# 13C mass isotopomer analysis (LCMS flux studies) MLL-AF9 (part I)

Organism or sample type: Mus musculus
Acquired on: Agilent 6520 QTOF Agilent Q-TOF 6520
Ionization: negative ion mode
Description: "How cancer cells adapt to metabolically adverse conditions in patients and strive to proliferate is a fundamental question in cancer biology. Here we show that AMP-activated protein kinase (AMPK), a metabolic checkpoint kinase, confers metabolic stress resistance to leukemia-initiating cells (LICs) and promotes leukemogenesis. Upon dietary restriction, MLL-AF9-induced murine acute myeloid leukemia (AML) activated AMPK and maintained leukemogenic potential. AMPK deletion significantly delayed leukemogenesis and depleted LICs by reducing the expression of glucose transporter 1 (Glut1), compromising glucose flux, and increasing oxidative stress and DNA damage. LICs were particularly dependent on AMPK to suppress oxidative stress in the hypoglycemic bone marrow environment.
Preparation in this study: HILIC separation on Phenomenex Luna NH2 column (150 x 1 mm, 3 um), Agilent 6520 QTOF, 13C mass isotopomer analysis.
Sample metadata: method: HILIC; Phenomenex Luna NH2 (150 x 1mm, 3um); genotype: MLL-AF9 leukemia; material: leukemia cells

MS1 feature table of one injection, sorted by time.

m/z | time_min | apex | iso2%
377.268 | 2.53 | 1.3e3 | -
770.487 | 2.55 | 4.0e3 | 45
648.467 | 2.55 | 3.5e3 | -
335.224 | 2.55 | 3.4e3 | -
654.303 | 2.55 | 1.7e3 | -
349.240 | 2.55 | 1.6e3 | -
881.503 | 2.55 | 1.4e3 | -
351.220 | 2.57 | 2.8e3 | -
794.531 | 2.57 | 2.5e3 | -
567.284 | 2.57 | 1.3e3 | -
834.555 | 2.58 | 2.8e3 | -
616.410 | 2.58 | 1.3e3 | -
381.232 | 2.60 | 4.4e3 | -
425.259 | 2.60 | 2.3e3 | -
792.553 | 2.60 | 1.7e3 | -
368.976 | 2.60 | 1.7e3 | -
504.272 | 2.62 | 4.2e3 | -
684.437 | 2.62 | 4.2e3 | 50
330.918 | 2.62 | 2.3e3 | -
329.089 | 2.62 | 1.8e3 | -
210.932 | 2.62 | 1.3e3 | -
445.230 | 2.62 | 1.2e3 | -
858.575 | 2.62 | 1.2e3 | -
836.556 | 2.63 | 2.7e3 | -
323.189 | 2.63 | 2.6e3 | -
466.151 | 2.63 | 1.4e3 | -
130.991 | 2.63 | 1.3e3 | -
744.535 | 2.63 | 1.2e3 | -
860.582 | 2.63 | 1.2e3 | -
835.535 | 2.65 | 2.6e3 | -
834.571 | 2.65 | 2.5e3 | -
250.143 | 2.65 | 2.2e3 | -
397.229 | 2.65 | 2.0e3 | -
257.924 | 2.65 | 1.5e3 | -
678.546 | 2.65 | 1.4e3 | -
784.516 | 2.67 | 3.2e3 | -
812.538 | 2.67 | 2.8e3 | -
668.599 | 2.67 | 2.4e3 | -
815.489 | 2.67 | 2.2e3 | -
838.549 | 2.67 | 1.9e3 | -
154.946 | 2.67 | 1.5e3 | -
198.951 | 2.67 | 1.3e3 | -
599.373 | 2.67 | 1.2e3 | -
768.544 | 2.68 | 3.1e3 | -
710.457 | 2.70 | 2.6e3 | -
837.552 | 2.70 | 1.8e3 | -
877.614 | 2.72 | 1.9e3 | -
760.513 | 2.72 | 1.7e3 | -
798.540 | 2.72 | 1.4e3 | -
271.152 | 2.72 | 1.2e3 | -
653.301 | 2.73 | 4.3e3 | -
232.923 | 2.73 | 3.6e3 | -
787.520 | 2.73 | 2.5e3 | -
786.522 | 2.75 | 2.4e3 | -
249.973 | 2.75 | 1.6e3 | -
472.344 | 2.75 | 1.5e3 | -
712.456 | 2.75 | 1.4e3 | -
876.604 | 2.75 | 1.2e3 | -
765.475 | 2.77 | 2.8e3 | -
736.472 | 2.77 | 2.3e3 | -
526.291 | 2.77 | 2.3e3 | -
383.142 | 2.77 | 1.9e3 | -
528.306 | 2.77 | 1.3e3 | -
524.278 | 2.78 | 4.7e3 | -
251.131 | 2.78 | 2.0e3 | -
766.500 | 2.78 | 1.9e3 | -
708.485 | 2.78 | 1.6e3 | -
761.510 | 2.78 | 1.5e3 | -
446.337 | 2.78 | 1.5e3 | -
814.534 | 2.78 | 1.2e3 | -
319.228 | 2.78 | 1.2e3 | -
303.232 | 2.80 | 2.7e3 | -
788.524 | 2.80 | 1.7e3 | -
875.607 | 2.80 | 1.5e3 | -
329.090 | 2.80 | 1.4e3 | -
369.125 | 2.80 | 1.4e3 | -
558.237 | 2.80 | 1.3e3 | -
488.314 | 2.82 | 3.3e3 | -
768.528 | 2.82 | 3.1e3 | -
303.228 | 2.82 | 2.4e3 | -
754.536 | 2.82 | 1.8e3 | -
302.065 | 2.83 | 3.1e3 | -
806.554 | 2.83 | 2.2e3 | -
504.306 | 2.83 | 1.7e3 | -
304.064 | 2.83 | 1.6e3 | -
534.234 | 2.83 | 1.5e3 | -
406.260 | 2.83 | 1.5e3 | -
774.522 | 2.83 | 1.2e3 | -
767.491 | 2.85 | 3.1e3 | -
279.233 | 2.85 | 2.4e3 | -
590.447 | 2.85 | 1.6e3 | -
520.256 | 2.85 | 1.5e3 | -
555.237 | 2.85 | 1.4e3 | -
774.530 | 2.85 | 1.4e3 | -
321.175 | 2.85 | 1.3e3 | -
121.029 | 2.85 | 1.2e3 | -
390.270 | 2.87 | 2.9e3 | -
208.933 | 2.87 | 2.7e3 | -
474.364 | 2.87 | 2.3e3 | -
836.566 | 2.87 | 2.1e3 | -
789.530 | 2.87 | 2.0e3 | -
536.250 | 2.87 | 1.9e3 | -
371.275 | 2.87 | 1.7e3 | -
140.011 | 2.87 | 1.5e3 | -
494.244 | 2.88 | 4.2e3 | -
805.504 | 2.88 | 2.6e3 | -
275.168 | 2.88 | 1.5e3 | -
196.037 | 2.90 | 3.8e3 | -
435.322 | 2.90 | 2.4e3 | -
237.116 | 2.90 | 2.0e3 | -
323.168 | 2.90 | 1.7e3 | -
747.503 | 2.90 | 1.6e3 | -
776.544 | 2.90 | 1.4e3 | -
830.289 | 2.90 | 1.3e3 | -
873.571 | 2.90 | 1.2e3 | -
631.509 | 2.90 | 1.2e3 | -
717.471 | 2.92 | 4.4e3 | -
917.601 | 2.92 | 3.5e3 | 29
731.521 | 2.92 | 1.5e3 | -
574.451 | 2.92 | 1.5e3 | -
850.651 | 2.92 | 1.4e3 | -
604.460 | 2.93 | 4.3e3 | -
961.627 | 2.93 | 3.0e3 | -
768.545 | 2.93 | 2.9e3 | -
490.334 | 2.93 | 2.2e3 | -
933.596 | 2.93 | 2.1e3 | -
466.154 | 2.93 | 1.7e3 | -
889.570 | 2.93 | 1.6e3 | -
554.240 | 2.93 | 1.5e3 | -
541.263 | 2.93 | 1.4e3 | -
534.355 | 2.93 | 1.3e3 | -
760.524 | 2.93 | 1.3e3 | -
773.517 | 2.93 | 1.3e3 | -
258.059 | 2.93 | 1.2e3 | -
522.276 | 2.95 | 2.9e3 | -
945.630 | 2.95 | 2.3e3 | -
274.051 | 2.95 | 1.5e3 | -
517.148 | 2.95 | 1.4e3 | -
223.100 | 2.97 | 3.3e3 | -
378.232 | 2.97 | 2.2e3 | -
780.539 | 2.97 | 1.8e3 | -
512.233 | 2.97 | 1.7e3 | -
341.268 | 2.97 | 1.5e3 | -
734.526 | 2.97 | 1.2e3 | -
618.476 | 2.98 | 4.3e3 | -
619.468 | 2.98 | 2.4e3 | -
261.054 | 2.98 | 1.6e3 | -
258.055 | 2.98 | 1.6e3 | -
792.560 | 2.98 | 1.6e3 | -
832.568 | 2.98 | 1.5e3 | -
326.035 | 3.00 | 1.7e3 | -
309.158 | 3.00 | 1.4e3 | -
424.254 | 3.00 | 1.4e3 | -
816.569 | 3.00 | 1.3e3 | -
730.512 | 3.02 | 4.1e3 | -
508.337 | 3.02 | 2.0e3 | -
738.482 | 3.02 | 1.5e3 | -
421.286 | 3.02 | 1.4e3 | -
516.155 | 3.02 | 1.4e3 | -
401.048 | 3.02 | 1.3e3 | -
269.054 | 3.02 | 1.3e3 | -
256.060 | 3.03 | 2.7e3 | -
565.362 | 3.03 | 1.4e3 | -
706.507 | 3.03 | 1.4e3 | -
527.392 | 3.03 | 1.2e3 | -
835.594 | 3.03 | 1.2e3 | -
845.539 | 3.05 | 4.9e3 | -
499.362 | 3.05 | 4.2e3 | -
389.299 | 3.05 | 2.7e3 | -
368.251 | 3.05 | 2.5e3 | -
563.371 | 3.05 | 2.3e3 | -
757.521 | 3.05 | 1.9e3 | -
798.550 | 3.05 | 1.7e3 | -
825.580 | 3.05 | 1.7e3 | -
524.291 | 3.05 | 1.5e3 | -
704.507 | 3.05 | 1.2e3 | -
564.348 | 3.07 | 2.4e3 | -
365.240 | 3.07 | 2.0e3 | -
778.555 | 3.07 | 1.2e3 | -
406.254 | 3.08 | 2.9e3 | -
733.549 | 3.08 | 1.8e3 | -
763.512 | 3.08 | 1.7e3 | -
762.503 | 3.08 | 1.5e3 | -
734.542 | 3.08 | 1.4e3 | -
363.209 | 3.08 | 1.3e3 | -
372.260 | 3.08 | 1.3e3 | -
330.080 | 3.08 | 1.2e3 | -
370.276 | 3.10 | 3.7e3 | -
327.285 | 3.10 | 2.5e3 | -
732.519 | 3.10 | 2.4e3 | -
384.256 | 3.10 | 2.1e3 | -
331.262 | 3.10 | 2.0e3 | -
633.488 | 3.10 | 2.0e3 | -
249.153 | 3.10 | 1.9e3 | -
485.348 | 3.10 | 1.8e3 | -
198.953 | 3.10 | 1.5e3 | -
369.295 | 3.10 | 1.5e3 | -
405.276 | 3.10 | 1.5e3 | -
339.321 | 3.10 | 1.4e3 | -
518.354 | 3.10 | 1.4e3 | -
388.133 | 3.10 | 1.2e3 | -
329.250 | 3.12 | 4.1e3 | -
521.324 | 3.12 | 2.7e3 | -
325.301 | 3.12 | 2.2e3 | -
312.907 | 3.12 | 2.0e3 | -
506.323 | 3.12 | 1.8e3 | -
518.359 | 3.12 | 1.8e3 | -
523.324 | 3.12 | 1.6e3 | -
408.250 | 3.12 | 1.3e3 | -
756.521 | 3.13 | 3.2e3 | -
508.329 | 3.13 | 2.0e3 | -
588.465 | 3.13 | 1.6e3 | -
760.536 | 3.13 | 1.6e3 | -
981.020 | 3.13 | 1.5e3 | -
350.200 | 3.13 | 1.2e3 | -
307.262 | 3.15 | 4.5e3 | -
299.257 | 3.15 | 4.3e3 | -
305.246 | 3.15 | 2.8e3 | -
522.318 | 3.15 | 2.5e3 | -
507.314 | 3.15 | 2.5e3 | -
443.321 | 3.15 | 2.1e3 | -
471.332 | 3.15 | 1.6e3 | -
339.207 | 3.15 | 1.4e3 | -
353.328 | 3.15 | 1.3e3 | -
539.255 | 3.15 | 1.3e3 | -
367.352 | 3.15 | 1.3e3 | -
309.278 | 3.17 | 2.6e3 | -
407.349 | 3.17 | 2.0e3 | -
693.470 | 3.17 | 1.5e3 | -
419.310 | 3.17 | 1.3e3 | -
724.490 | 3.17 | 1.2e3 | -
764.507 | 3.17 | 1.2e3 | -
709.505 | 3.18 | 3.7e3 | 48
399.311 | 3.18 | 2.3e3 | -
792.555 | 3.18 | 1.7e3 | -
619.437 | 3.18 | 1.4e3 | -
445.330 | 3.18 | 1.2e3 | -
297.276 | 3.20 | 3.5e3 | -
512.335 | 3.20 | 2.3e3 | -
365.252 | 3.20 | 2.2e3 | -
380.253 | 3.20 | 1.7e3 | -
457.315 | 3.20 | 1.7e3 | -
230.986 | 3.20 | 1.4e3 | -
286.911 | 3.20 | 1.4e3 | -
337.309 | 3.20 | 1.3e3 | -
814.522 | 3.20 | 1.2e3 | -
401.324 | 3.22 | 3.7e3 | -
785.530 | 3.22 | 1.3e3 | -
414.304 | 3.22 | 1.2e3 | -
271.227 | 3.23 | 3.2e3 | -
493.315 | 3.23 | 2.2e3 | -
479.282 | 3.23 | 1.9e3 | -
744.521 | 3.23 | 1.4e3 | -
325.296 | 3.23 | 1.4e3 | -
791.538 | 3.23 | 1.2e3 | -
794.542 | 3.25 | 2.7e3 | -
181.055 | 3.25 | 2.5e3 | -
495.337 | 3.25 | 1.8e3 | -
293.181 | 3.25 | 1.4e3 | -
807.543 | 3.25 | 1.3e3 | -
689.433 | 3.25 | 1.3e3 | -
321.237 | 3.27 | 2.0e3 | -
280.051 | 3.27 | 1.4e3 | -
717.475 | 3.28 | 2.3e3 | -
691.457 | 3.28 | 1.9e3 | -
748.513 | 3.28 | 1.6e3 | -
713.484 | 3.28 | 1.6e3 | -
479.173 | 3.28 | 1.3e3 | -
280.982 | 3.28 | 1.2e3 | -
422.249 | 3.28 | 1.2e3 | -
735.524 | 3.30 | 3.0e3 | -
386.273 | 3.30 | 2.5e3 | -
452.337 | 3.30 | 2.4e3 | -
256.059 | 3.32 | 3.3e3 | -
383.351 | 3.32 | 3.2e3 | -
743.497 | 3.32 | 2.8e3 | -
467.313 | 3.32 | 1.8e3 | -
757.526 | 3.32 | 1.3e3 | -
778.543 | 3.32 | 1.2e3 | -
806.568 | 3.32 | 1.2e3 | -
134.047 | 3.33 | 2.3e3 | -
744.512 | 3.33 | 1.5e3 | -
494.349 | 3.33 | 1.2e3 | -
351.220 | 3.35 | 4.5e3 | -
736.512 | 3.35 | 3.4e3 | -
782.534 | 3.35 | 1.9e3 | -
825.572 | 3.35 | 1.8e3 | -
312.905 | 3.35 | 1.3e3 | -
121.029 | 3.37 | 4.2e3 | -
474.387 | 3.37 | 2.5e3 | -
419.326 | 3.37 | 2.1e3 | -
790.534 | 3.37 | 1.4e3 | -
427.327 | 3.37 | 1.2e3 | -
297.246 | 3.38 | 3.7e3 | -
660.568 | 3.38 | 3.2e3 | -
279.158 | 3.38 | 2.9e3 | -
786.532 | 3.38 | 1.6e3 | -
258.062 | 3.38 | 1.5e3 | -
254.220 | 3.38 | 1.5e3 | -
809.541 | 3.38 | 1.2e3 | -
242.077 | 3.40 | 2.5e3 | -
239.128 | 3.40 | 1.8e3 | -
396.277 | 3.40 | 1.6e3 | -
391.348 | 3.40 | 1.3e3 | -
345.089 | 3.42 | 2.1e3 | -
215.032 | 3.43 | 4.4e3 | -
278.054 | 3.43 | 3.8e3 | -
167.037 | 3.43 | 2.8e3 | -
463.342 | 3.43 | 1.7e3 | -
715.484 | 3.43 | 1.2e3 | -
321.011 | 3.43 | 1.2e3 | -
557.289 | 3.45 | 2.4e3 | -
510.289 | 3.47 | 2.5e3 | -
447.138 | 3.47 | 1.7e3 | -
181.056 | 3.47 | 1.5e3 | -
733.525 | 3.48 | 1.5e3 | -
216.020 | 3.48 | 1.3e3 | -
447.353 | 3.48 | 1.3e3 | -
724.500 | 3.48 | 1.2e3 | -
447.133 | 3.50 | 1.7e3 | -
353.048 | 3.52 | 4.7e3 | -
790.514 | 3.52 | 1.5e3 | -
531.274 | 3.52 | 1.3e3 | -
339.325 | 3.53 | 4.3e3 | -
713.475 | 3.53 | 2.7e3 | -
759.534 | 3.53 | 2.5e3 | -
742.526 | 3.53 | 1.7e3 | -
261.056 | 3.53 | 1.4e3 | -
130.991 | 3.53 | 1.4e3 | -
773.153 | 3.53 | 1.3e3 | -
193.053 | 3.55 | 2.9e3 | -
714.478 | 3.55 | 2.9e3 | -
723.512 | 3.55 | 1.5e3 | -
531.283 | 3.55 | 1.3e3 | -
838.555 | 3.57 | 1.8e3 | -
326.035 | 3.57 | 1.5e3 | -
688.486 | 3.57 | 1.3e3 | -
466.157 | 3.58 | 1.9e3 | -
244.161 | 3.60 | 1.6e3 | -
762.527 | 3.62 | 2.8e3 | -
714.483 | 3.63 | 2.9e3 | -
335.233 | 3.63 | 2.7e3 | 38
269.213 | 3.63 | 1.6e3 | -
181.058 | 3.63 | 1.6e3 | -
359.115 | 3.63 | 1.4e3 | -
788.526 | 3.65 | 2.7e3 | -
864.538 | 3.65 | 2.5e3 | -
365.243 | 3.65 | 1.5e3 | -
888.542 | 3.65 | 1.3e3 | -
245.042 | 3.67 | 1.6e3 | -
481.260 | 3.67 | 1.5e3 | -
581.075 | 3.67 | 1.5e3 | -
688.492 | 3.67 | 1.5e3 | -
359.119 | 3.67 | 1.3e3 | -
329.091 | 3.67 | 1.3e3 | -
297.243 | 3.68 | 2.2e3 | -
383.287 | 3.68 | 1.4e3 | -
675.489 | 3.68 | 1.3e3 | -
714.490 | 3.70 | 2.3e3 | -
515.280 | 3.70 | 1.3e3 | -
218.042 | 3.72 | 4.3e3 | -
741.492 | 3.72 | 1.4e3 | -
794.552 | 3.72 | 1.4e3 | -
758.532 | 3.73 | 3.0e3 | -
220.041 | 3.73 | 1.8e3 | -
345.104 | 3.75 | 1.9e3 | -
789.531 | 3.75 | 1.5e3 | -
838.566 | 3.75 | 1.3e3 | -
301.216 | 3.77 | 4.8e3 | -
807.552 | 3.77 | 1.4e3 | -
295.223 | 3.77 | 1.3e3 | -
693.469 | 3.78 | 2.9e3 | -
484.360 | 3.78 | 2.0e3 | -
390.826 | 3.78 | 1.5e3 | -
807.545 | 3.78 | 1.5e3 | -
766.510 | 3.80 | 3.6e3 | -
780.522 | 3.80 | 2.9e3 | -
309.171 | 3.80 | 2.6e3 | -
865.538 | 3.80 | 1.6e3 | -
371.118 | 3.80 | 1.6e3 | -
672.621 | 3.80 | 1.2e3 | -
866.531 | 3.82 | 1.5e3 | -
334.082 | 3.83 | 1.9e3 | -
789.537 | 3.83 | 1.6e3 | -
806.545 | 3.85 | 3.5e3 | -
781.524 | 3.85 | 1.4e3 | -
666.601 | 3.85 | 1.4e3 | -
257.172 | 3.85 | 1.3e3 | -
721.500 | 3.87 | 3.2e3 | -
267.160 | 3.87 | 2.8e3 | -
168.065 | 3.87 | 1.4e3 | -
767.510 | 3.88 | 1.6e3 | -
284.089 | 3.88 | 1.2e3 | -
185.153 | 3.90 | 3.7e3 | -
271.101 | 3.90 | 3.2e3 | -
775.539 | 3.90 | 2.4e3 | -
236.104 | 3.90 | 1.4e3 | -
294.176 | 3.92 | 2.3e3 | -
766.506 | 3.93 | 3.6e3 | -
329.091 | 3.93 | 1.3e3 | -
